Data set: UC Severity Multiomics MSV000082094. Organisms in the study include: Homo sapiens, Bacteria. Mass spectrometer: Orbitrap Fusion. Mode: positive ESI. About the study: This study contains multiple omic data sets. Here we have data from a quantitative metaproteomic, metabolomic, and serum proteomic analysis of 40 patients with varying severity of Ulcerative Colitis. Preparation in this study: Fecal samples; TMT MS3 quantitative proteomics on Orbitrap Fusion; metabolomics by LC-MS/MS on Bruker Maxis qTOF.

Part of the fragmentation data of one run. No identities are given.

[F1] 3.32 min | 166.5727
strong (>30%): 135.047 136.054 148.053 154.064 155.059 163.064
medium (5-30%): 107.030 109.044 116.050 128.047 129.042 132.024 134.042 134.058 143.061 147.048 149.058 151.062 158.037 160.043 161.026 161.051

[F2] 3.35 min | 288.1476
strong (>30%): 203.062 204.067 205.074 245.106
medium (5-30%): 135.049 148.060 174.068 176.073 179.059 189.043 190.055 191.062 206.079 215.061 217.080 218.082 231.089 232.090 239.097 246.109 268.146 288.148

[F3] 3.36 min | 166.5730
strong (>30%): 135.047 136.055 148.054 154.066 155.059 163.064
medium (5-30%): 107.030 109.044 116.048 128.048 129.045 132.022 133.032 134.039 134.059 143.060 144.054 149.057 150.035 161.026 161.050 164.068

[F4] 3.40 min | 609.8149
strong (>30%): 223.154 251.148
medium (5-30%): 110.073 156.077 201.087 224.157 252.150 253.150 255.139 332.143 423.227 546.252 609.823
weak (<5%): 102.021 187.106 214.169 239.135 244.130 348.148 547.269 552.827 600.341

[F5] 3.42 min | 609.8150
strong (>30%): 223.153 251.146
medium (5-30%): 110.071 138.060 156.074 224.154 234.123 252.148 255.148 298.135 332.138 361.156 423.232 592.388
weak (<5%): 141.097 145.045 166.081 229.156 326.182 419.243 546.254 547.260

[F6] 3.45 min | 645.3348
strong (>30%): 209.102 322.187
medium (5-30%): 120.083 156.076 157.077 192.078 210.104 245.116 305.178 323.185 332.137 391.220 423.229 444.188 546.256 643.344
weak (<5%): 174.070 183.106 298.139 330.144 502.232 516.280

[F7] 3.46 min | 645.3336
strong (>30%): 209.102 322.184
medium (5-30%): 110.069 141.103 156.075 166.058 181.106 192.073 210.105 255.143 323.186 423.244 643.296 643.356 645.342
weak (<5%): 157.075 167.066 286.175 294.186 389.173 439.256 484.746

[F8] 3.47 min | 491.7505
strong (>30%): 187.106 251.149
medium (5-30%): 110.068 120.080 169.095 188.109 201.124 223.153 224.158 298.137 445.205
weak (<5%): 129.100 130.047 141.104 242.179 252.148 279.187 288.154 306.138 348.183 417.207 419.233

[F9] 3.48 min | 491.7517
strong (>30%): 187.107
medium (5-30%): 120.079 169.094 188.114 205.097 223.155 251.149 298.139 306.143 307.145 445.201
weak (<5%): 110.072 141.102 159.110 178.136 201.122 224.153 229.149 234.121 244.132 417.211 476.176

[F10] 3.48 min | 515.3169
strong (>30%): 226.114 285.150
medium (5-30%): 86.098 110.073 152.069 169.096 171.111 172.075 186.118 187.104 187.129 197.128 231.171 244.138 271.133 286.138 300.145 339.195 340.206 354.190 356.222 357.218

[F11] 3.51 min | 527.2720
strong (>30%): 187.106
medium (5-30%): 120.084 188.114 209.102 249.120 253.117 277.115 322.181 525.278
weak (<5%): 200.137 207.111 229.120 229.154 278.118 288.150 298.128 323.186 411.223 445.194 446.224 490.274 511.213

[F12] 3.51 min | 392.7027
strong (>30%): 120.082 166.087 209.101 322.185
medium (5-30%): 121.083 136.070 141.101 149.062 166.062 181.106 191.096 192.076 223.149 235.108 251.160 261.136 262.116 277.118 282.178 320.100 323.187 376.187

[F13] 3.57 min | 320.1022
strong (>30%): 217.040
medium (5-30%): 132.079 142.066 159.092 189.045 189.080 218.042 235.050 257.069 258.072 275.081 302.086
weak (<5%): 130.065 143.072 144.079 146.060 188.068 201.059 201.080 215.027 229.074 236.052

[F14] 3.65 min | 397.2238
strong (>30%): 129.101 173.127 244.128
medium (5-30%): 86.098 120.080 174.130 201.121 203.134 209.091 226.117 227.100 231.146 233.164 261.158 304.163 363.204 373.187 391.196
weak (<5%): 87.054 128.104 184.106 316.149

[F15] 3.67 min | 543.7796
strong (>30%): 185.165 213.157 229.152
medium (5-30%): 110.066 156.075 171.114 173.126 186.167 199.181 201.120 214.157 221.121 227.112 228.130 244.129 270.180 303.139 313.226 342.237 397.205 398.200 412.285

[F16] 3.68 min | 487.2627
strong (>30%): 180.076 197.101
medium (5-30%): 142.098 181.078 198.105 206.081 223.107 319.174 320.176
weak (<5%): 103.086 136.048 143.099 162.083 207.075 217.094 224.111 302.150 304.132 317.153 318.160 344.143 362.177

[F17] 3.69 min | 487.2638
strong (>30%): 180.076 197.103
medium (5-30%): 142.097 181.078 198.107 206.082 223.106 319.175 320.176
weak (<5%): 162.065 162.091 201.116 207.084 217.096 224.114 317.162 318.171 344.143 345.150 361.171 362.178 487.258

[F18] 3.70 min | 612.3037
strong (>30%): 237.120 265.115 285.154 384.216
medium (5-30%): 101.069 110.067 129.102 136.075 147.110 235.118 238.124 266.117 271.148 328.172 356.227 469.306 497.293 498.237 498.300 589.315 610.297 612.303

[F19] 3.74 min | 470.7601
strong (>30%): 120.080 233.163 446.258
medium (5-30%): 86.096 121.083 147.110 171.111 181.095 199.106 207.111 230.148 234.164 248.158 261.157 282.142 349.205 359.189 428.248 447.258
weak (<5%): 235.104 304.153 330.177

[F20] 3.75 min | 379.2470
strong (>30%): 316.107 334.118
medium (5-30%): 120.082 230.048 317.110 335.121
weak (<5%): 84.082 110.073 133.084 217.040 235.046 245.068 265.165 336.123

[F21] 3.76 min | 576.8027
strong (>30%): 169.095 286.173
medium (5-30%): 120.078 141.101 189.119 209.101 215.138 231.111 287.176 322.184 323.189 387.219 546.257
weak (<5%): 118.087 210.101 282.106 298.135 417.212 528.239 547.263 574.271 575.280

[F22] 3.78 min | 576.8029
strong (>30%): 169.094 209.098 286.169 322.180
medium (5-30%): 120.081 141.101 142.100 170.098 181.104 189.121 215.138 229.122 287.054 287.173 298.132 303.158 323.181 332.128 387.220 528.237 546.232 574.273

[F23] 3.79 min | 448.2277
strong (>30%): 120.079 129.099 229.150 245.072
medium (5-30%): 84.078 103.051 121.085 157.096 158.091 159.087 163.087 191.116 217.089 230.156 235.103 246.081 249.113 263.101 276.167 287.145 294.166 357.243

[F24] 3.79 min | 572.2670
strong (>30%): 282.106
medium (5-30%): 236.100 283.106 332.131 385.183 403.190 447.186 572.270
weak (<5%): 84.048 121.086 136.078 161.059 180.091 215.139 224.050 234.111 238.114 254.114 299.137 404.190 450.193 451.211

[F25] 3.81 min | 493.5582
strong (>30%): 110.071 136.075 237.121
medium (5-30%): 120.080 137.077 145.060 166.058 192.099 193.098 195.083 207.121 219.109 235.116 238.129 265.114 283.144 285.133 371.170 382.181 400.159
weak (<5%): 174.091 197.102

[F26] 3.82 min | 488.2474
strong (>30%): 180.077 197.101
medium (5-30%): 129.102 142.097 154.094 166.078 171.120 181.058 181.077 198.088 198.119 206.079 215.131 223.104 224.105 274.111 317.153 318.168 319.176 320.181 333.153 385.135

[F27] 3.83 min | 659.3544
strong (>30%): 229.154 333.144
medium (5-30%): 175.072 228.093 229.100 230.157 246.109 305.145 315.131 334.138 376.223 659.356
weak (<5%): 157.063 176.093 180.102 217.128 377.225 430.208 431.251 545.269 563.320 610.339

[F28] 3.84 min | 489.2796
strong (>30%): 180.075 197.101
medium (5-30%): 129.101 142.094 162.061 162.090 168.111 181.079 187.107 190.063 198.088 206.076 215.133 223.106 332.135
weak (<5%): 120.085 124.075 155.079 181.102 199.178 201.086 239.118

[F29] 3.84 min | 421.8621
strong (>30%): 180.100
medium (5-30%): 136.074 156.075 181.105 235.117 237.122 301.157 303.170
weak (<5%): 120.082 122.058 133.086 162.097 192.105 208.094 236.112 243.110 283.142 285.130 299.115 302.152 304.166 420.179

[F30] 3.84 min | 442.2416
strong (>30%): 154.095 319.171
medium (5-30%): 103.086 155.099 217.094 320.176
weak (<5%): 110.069 136.085 137.068 140.079 142.095 180.104 218.093 261.115 302.147
